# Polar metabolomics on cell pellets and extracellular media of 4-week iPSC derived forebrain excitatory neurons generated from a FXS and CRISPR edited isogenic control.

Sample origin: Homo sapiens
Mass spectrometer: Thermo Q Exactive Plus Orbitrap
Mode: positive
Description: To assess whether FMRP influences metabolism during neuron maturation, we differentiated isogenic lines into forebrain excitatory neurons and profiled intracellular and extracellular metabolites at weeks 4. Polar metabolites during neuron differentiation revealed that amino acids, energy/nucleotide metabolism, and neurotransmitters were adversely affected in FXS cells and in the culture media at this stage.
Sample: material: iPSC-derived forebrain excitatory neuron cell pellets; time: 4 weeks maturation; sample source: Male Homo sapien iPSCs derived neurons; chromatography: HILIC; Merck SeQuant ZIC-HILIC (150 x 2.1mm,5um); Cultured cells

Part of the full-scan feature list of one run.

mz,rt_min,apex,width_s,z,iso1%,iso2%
166.123,9.58,4.1e4,20,-,-,-
197.129,9.58,4.0e4,32,-,-,-
320.021,9.61,2.8e5,20,-,-,-
131.082,9.61,2.0e5,17,-,-,-
280.990,9.61,9.0e4,23,-,-,-
262.140,9.61,8.7e4,26,-,-,-
94.046,9.61,5.6e4,64,-,-,-
378.966,9.61,5.4e4,13,-,-,-
150.055,9.61,5.3e4,37,-,-,-
112.040,9.61,5.3e4,136,-,-,-
223.064,9.61,5.0e4,13,-,-,-
379.915,9.61,4.3e4,9,-,-,-
447.068,9.63,5.6e5,16,1,16,-
324.059,9.63,4.0e5,17,1,10,-
201.160,9.63,5.7e4,56,-,-,-
115.089,9.63,5.6e4,19,-,-,-
383.217,9.63,4.9e4,19,-,-,-
313.029,9.63,4.6e4,12,-,-,-
228.123,9.63,4.4e4,37,-,-,-
284.331,9.63,3.7e4,12,-,-,-
309.973,9.63,3.4e4,9,-,-,-
219.005,9.66,1.5e5,20,-,-,-
148.087,9.66,6.2e4,131,-,-,-
186.113,9.66,5.6e4,136,-,-,-
81.070,9.66,5.0e4,13,-,-,-
105.104,9.68,2.0e5,16,-,-,-
243.074,9.68,1.3e5,20,-,-,-
389.132,9.68,1.2e5,16,-,-,-
237.016,9.68,8.2e4,16,-,-,-
357.170,9.68,7.8e4,36,-,-,-
273.037,9.68,6.4e4,12,-,-,-
346.041,9.68,5.6e4,16,-,-,-
137.107,9.68,3.6e4,9,-,-,-
461.188,9.70,1.5e5,23,-,-,-
205.082,9.70,1.2e5,19,-,-,-
155.107,9.70,5.5e4,150,-,-,-
237.164,9.70,4.6e4,16,-,-,-
182.118,9.70,4.2e4,10,-,-,-
156.991,9.73,5.3e4,20,-,-,-
172.112,9.73,4.0e4,27,-,-,-
286.310,9.73,3.9e4,7,-,-,-
197.092,9.73,3.8e4,33,-,-,-
562.155,9.75,1.5e5,17,-,-,-
178.036,9.75,4.0e4,20,-,-,-
186.016,9.78,2.8e5,17,-,-,-
220.009,9.78,2.8e5,17,-,-,-
228.171,9.78,5.8e4,29,-,-,-
525.029,9.78,5.0e4,16,-,-,-
152.107,9.78,4.5e4,9,-,-,-
589.951,9.78,4.5e4,23,-,-,-
123.067,9.78,3.8e4,12,-,-,-
87.092,9.80,7.5e5,17,-,-,-
405.009,9.80,1.4e5,22,-,-,-
181.001,9.80,6.5e4,13,-,-,-
207.998,9.80,5.0e4,16,-,-,-
180.138,9.80,3.8e4,22,-,-,-
610.184,9.80,3.8e4,12,-,-,-
174.149,9.80,3.4e4,17,-,-,-
570.999,9.82,6.7e5,20,1,31,15
120.066,9.82,5.1e5,67,-,-,-
725.926,9.82,1.6e5,29,1,29,-
553.061,9.82,1.5e5,22,-,-,-
163.098,9.82,1.1e5,36,-,-,-
705.022,9.82,6.4e4,10,-,-,-
186.961,9.82,4.6e4,17,-,-,-
165.071,9.82,4.0e4,10,-,-,-
114.105,9.82,3.5e4,13,-,-,-
529.970,9.85,8.2e5,17,1,28,20
627.949,9.85,2.7e5,26,1,32,18
567.970,9.85,1.4e5,17,-,-,-
388.181,9.85,1.2e5,30,-,-,-
284.206,9.85,6.2e4,12,-,-,-
215.158,9.85,5.1e4,132,-,-,-
221.074,9.85,4.0e4,30,-,-,-
297.243,9.85,3.7e4,12,-,-,-
79.022,9.87,7.0e5,13,-,-,-
139.098,9.87,1.9e5,29,-,-,-
422.036,9.87,8.4e4,19,-,-,-
747.907,9.87,6.8e4,25,-,-,-
546.999,9.87,6.8e4,22,-,-,-
280.162,9.87,3.9e4,22,-,-,-
348.070,9.90,7.4e4,26,-,-,-
130.123,9.90,6.5e4,93,-,-,-
267.118,9.90,6.0e4,25,-,-,-
208.170,9.90,5.6e4,36,-,-,-
551.953,9.90,5.4e4,14,-,-,-
584.089,9.90,5.4e4,12,-,-,-
545.959,9.90,5.2e4,19,-,-,-
75.094,9.90,4.3e4,12,-,-,-
267.107,9.92,3.1e5,30,-,-,-
191.066,9.92,1.7e5,20,-,-,-
364.065,9.92,1.3e5,17,-,-,-
81.018,9.92,6.3e4,81,-,-,-
250.094,9.92,5.2e4,23,-,-,-
167.154,9.92,5.1e4,23,-,-,-
88.096,9.92,4.4e4,12,-,-,-
122.060,9.92,4.2e4,23,-,-,-
209.165,9.92,4.1e4,26,-,-,-
291.130,9.94,4.9e5,17,1,15,-
529.986,9.94,3.0e5,26,-,-,-
